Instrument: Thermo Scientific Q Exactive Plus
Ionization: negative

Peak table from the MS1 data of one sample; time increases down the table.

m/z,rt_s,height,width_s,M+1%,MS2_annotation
165.0418,143,1.7e6,2,-,
164.0717,145,3.4e6,3,-,
165.0417,145,2.0e6,3,6,
115.0400,149,2.4e6,8,5,
277.0863,149,1.7e6,8,10,gamma-Glutamylmethionine; C10H18N2O5S [M-H]-
164.0717,151,7.0e6,6,-,C9H10NO2-
164.0717,153,7.7e6,2,-,C9H10NO2-
161.0456,156,1.6e6,5,-,
89.0244,156,1.0e6,19,-,
287.0884,157,3.1e6,9,12,
304.0785,157,2.2e6,10,11,
241.0830,157,1.8e6,9,11,
164.0717,159,1.7e7,6,10,
164.0717,161,1.9e7,6,10,
89.0244,169,9.9e5,9,-,
161.0456,173,2.5e6,6,6,
131.0350,185,1.8e6,8,5,
187.1089,193,1.3e6,8,9,C8H15N2O3-
89.0244,198,9.7e5,4,-,
245.1143,201,1.6e6,8,11,C10H17N2O5-
259.1299,203,1.2e6,8,12,C11H19N2O5-
218.1034,205,1.0e7,10,10,
149.0278,226,1.2e6,15,-,C5H9O3S-
149.0277,229,2.1e6,5,-,
206.0460,234,1.8e6,5,12,
117.0557,236,4.6e6,5,-,
277.1195,236,1.0e6,7,15,
149.0278,238,2.1e6,4,-,C5H9O3S-
149.0277,243,2.9e6,5,-,
253.1194,245,9.8e5,4,13,
89.0244,247,9.8e5,4,-,
117.0557,249,2.4e7,5,0,
149.0277,249,4.3e6,5,-,
118.0591,249,1.3e6,4,2,
89.0244,251,1.0e6,2,-,
195.0524,252,2.4e6,4,7,
149.0277,253,1.2e7,5,6,
143.0714,264,4.8e6,4,7,C7H11O3-
229.1559,264,1.5e6,4,12,
181.0507,264,1.2e7,6,-,
